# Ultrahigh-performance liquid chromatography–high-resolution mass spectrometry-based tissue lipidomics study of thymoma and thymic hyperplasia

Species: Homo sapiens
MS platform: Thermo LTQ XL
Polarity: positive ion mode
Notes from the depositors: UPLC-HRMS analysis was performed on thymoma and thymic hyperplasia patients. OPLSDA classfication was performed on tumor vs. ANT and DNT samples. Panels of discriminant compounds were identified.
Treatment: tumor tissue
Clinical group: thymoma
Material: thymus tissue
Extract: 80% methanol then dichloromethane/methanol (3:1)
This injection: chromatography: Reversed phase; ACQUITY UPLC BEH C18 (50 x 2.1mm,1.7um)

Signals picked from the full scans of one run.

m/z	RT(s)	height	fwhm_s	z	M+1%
811.669	866	2.8e4	14	-	-
835.238	866	2.6e4	9	-	-
384.325	866	1.1e4	41	-	-
832.240	867	1.2e5	9	1	66
876.684	867	9.6e4	11	1	49
789.685	867	5.7e4	8	1	45
766.655	867	2.9e4	20	1	49
707.601	867	2.1e4	17	-	-
794.687	867	1.1e4	24	1	54
812.543	868	1.7e4	44	-	-
872.637	869	5.2e4	15	1	51
850.667	869	2.3e4	12	1	65
608.597	869	2.1e4	11	1	38
198.276	869	1.9e4	8	-	-
894.694	869	1.8e4	16	-	-
660.628	869	1.5e4	20	1	50
756.613	869	1.4e4	10	1	55
836.235	869	1.1e4	9	-	-
648.593	870	2.2e4	10	1	47
200.144	870	1.4e4	22	-	-
679.671	872	1.5e4	16	-	-
674.607	872	1.2e4	13	1	61
792.671	873	2.0e4	17	-	-
716.618	873	1.3e4	24	1	54
830.661	873	1.2e4	15	-	-
598.577	875	2.7e4	23	1	35
780.634	875	1.4e4	33	-	-
614.572	876	1.1e5	10	-	-
681.483	876	3.9e4	34	1	23
619.527	876	2.4e4	13	-	-
776.653	876	1.7e4	13	1	56
642.605	876	1.2e4	13	1	58
664.623	876	1.2e4	12	-	-
635.501	876	1.1e4	11	1	41
422.303	878	6.1e4	45	-	-
829.687	878	2.1e4	14	1	29
834.638	879	1.3e5	9	1	43
668.619	879	1.2e5	8	1	35
645.543	879	8.2e4	10	1	30
534.560	879	7.4e4	11	1	26
661.517	879	5.0e4	8	1	33
615.575	879	3.4e4	12	1	21
817.577	879	1.3e4	46	-	-
680.481	880	1.0e5	41	-	-
904.715	880	3.8e4	11	1	55
764.640	880	1.5e4	20	1	61
429.395	880	1.1e4	14	-	-
1028.883	880	1.1e4	11	1	58
758.606	880	8.3e4	10	1	37
808.621	880	5.7e4	11	1	45
694.634	880	2.4e4	8	-	-
384.335	880	2.3e4	21	-	-
671.558	880	1.3e4	9	-	-
338.328	880	1.1e4	26	-	-
732.613	881	2.0e4	12	1	53
223.149	881	1.2e4	17	-	-
854.699	882	5.1e4	13	1	53
677.692	882	2.3e4	9	1	40
663.453	882	1.5e4	41	1	46
407.332	883	4.0e4	34	-	-
784.621	883	2.7e4	14	-	-
692.618	883	1.6e4	18	1	40
580.602	883	1.2e4	11	1	54
708.511	884	5.3e4	42	-	-
651.675	884	1.3e4	8	1	64
684.615	885	2.8e4	16	-	-
798.681	885	2.3e4	9	1	39
384.339	886	2.3e4	16	-	-
785.624	886	1.5e4	15	-	-
648.687	886	1.2e4	8	-	-
709.514	887	2.5e4	39	1	29
648.583	887	1.2e4	7	-	-
810.638	888	1.9e4	15	1	41
1031.968	889	4.9e4	12	1	86
870.693	889	4.6e4	15	1	47
686.584	889	2.9e4	12	1	61
429.397	889	1.1e4	7	-	-
844.678	890	7.0e4	11	1	52
772.273	890	1.8e4	10	-	-
685.617	890	1.8e4	14	-	-
920.708	890	1.6e4	10	1	54
338.332	890	1.6e4	21	-	-
860.636	890	1.2e4	11	-	-
631.622	891	6.0e4	11	-	-
200.144	891	1.6e4	20	-	-
819.711	891	1.2e4	12	-	-
656.582	892	1.2e5	15	1	40
674.644	892	3.0e4	11	1	40
1053.949	892	2.9e4	13	1	65
703.526	893	2.7e4	10	-	-
880.714	893	2.6e4	12	1	65
648.666	893	1.9e4	9	1	41
667.670	893	1.5e4	12	-	-
649.605	893	1.3e4	9	-	-
429.420	893	1.2e4	8	-	-
648.680	893	1.1e4	13	-	-
837.680	894	4.7e4	11	1	45
894.693	894	3.3e4	11	1	51
885.662	894	2.6e4	13	1	65
816.731	894	2.0e4	9	1	34
880.730	894	1.1e4	9	-	-
737.648	894	4.2e4	12	-	-
815.629	894	1.9e4	7	1	46
200.146	894	1.6e4	23	-	-
815.790	894	1.6e4	7	1	52
203.928	894	1.2e4	12	-	-
815.775	895	2.3e4	8	1	59
604.601	895	1.2e4	12	-	-
896.709	896	1.7e4	12	1	53
736.645	897	9.4e4	11	-	-
687.553	897	2.3e4	13	1	61
734.629	898	4.9e4	13	1	51
494.529	898	4.4e4	9	1	30
663.647	898	1.6e4	14	-	-
200.149	898	1.1e4	6	-	-
834.716	898	1.1e4	33	-	-
802.632	899	8.6e4	9	1	38
828.646	899	2.3e4	13	1	50
384.336	899	2.2e4	17	-	-
429.415	899	1.9e4	13	-	-
886.748	899	1.8e4	37	-	-
964.899	899	1.6e4	7	1	57
852.646	899	1.5e4	9	1	64
762.660	900	1.6e4	13	-	-
906.258	901	3.7e4	8	1	71
1184.195	901	1.1e4	6	1	88
837.736	902	1.3e4	18	-	-
794.686	902	1.1e4	29	1	79
812.697	903	6.1e4	9	-	-
662.644	903	4.0e4	15	-	-
919.915	903	3.5e4	11	1	72
620.633	903	2.8e4	10	1	39
906.775	903	1.6e4	23	1	62
198.270	903	1.5e4	17	-	-
860.732	903	1.2e4	29	-	-
1072.144	903	1.1e4	8	1	74
273.254	904	1.2e4	75	-	-
650.645	905	1.7e4	10	1	55
472.486	906	1.2e4	10	1	28
829.715	907	1.2e5	14	1	32
198.271	907	1.6e4	16	-	-
818.718	907	1.5e4	5	-	-
874.653	908	7.1e4	11	1	48
696.613	908	1.5e4	13	1	40
932.790	908	1.4e4	36	-	-
912.764	908	1.4e4	24	-	-
636.629	909	7.5e4	9	1	31
384.337	909	2.4e4	14	-	-
906.729	909	2.1e4	11	1	53
429.416	909	1.6e4	5	-	-
429.393	909	1.4e4	30	-	-
862.748	910	3.9e4	34	1	49
836.733	910	2.1e4	37	-	-
830.701	911	3.3e4	11	1	39
880.715	912	7.6e4	10	1	44
311.014	912	6.8e4	118	-	-
856.714	912	2.7e4	16	1	50
760.644	912	2.2e4	22	1	48
668.618	912	1.4e4	9	1	45
786.658	912	1.2e4	24	-	-
642.602	913	4.0e4	15	1	33
914.779	914	2.6e4	36	-	-
647.558	914	1.2e4	13	1	35
251.144	916	1.5e4	116	-	-
608.633	916	1.2e4	13	1	46
679.707	917	1.7e4	10	1	42
846.291	919	2.1e4	12	1	67
812.653	919	2.1e4	11	1	56
550.591	919	1.8e4	25	-	-
731.558	919	1.8e4	12	-	-
205.075	919	1.7e4	70	-	-
904.758	919	1.4e4	38	-	-
338.326	919	1.1e4	22	-	-
170.066	920	4.4e4	113	-	-
715.584	920	2.7e4	10	1	59
838.749	920	2.3e4	20	1	59
872.709	920	2.1e4	13	1	60
1052.787	921	2.0e4	10	1	72
741.599	921	1.2e4	12	1	50
764.676	922	1.2e5	10	1	46
429.395	922	1.3e4	17	1	27
757.573	922	1.2e4	9	1	50
865.767	923	3.6e4	22	-	-
713.648	923	2.5e4	12	1	26
111.091	923	2.4e4	55	-	-
198.271	923	1.5e4	31	-	-
1078.803	923	1.2e4	7	1	68
431.411	924	3.0e4	92	-	-
676.659	924	1.4e4	12	-	-
113.107	925	4.0e4	70	-	-
104.107	925	2.4e4	66	-	-
843.729	925	2.2e4	16	1	50
695.701	925	1.7e4	9	1	43
632.632	925	1.1e4	11	-	-
915.783	926	1.5e4	44	-	-
869.720	926	1.1e4	18	-	-
564.606	927	1.6e4	14	1	39
788.676	928	6.7e4	15	1	41
790.691	928	6.3e4	15	1	46
888.765	928	6.0e4	34	1	52
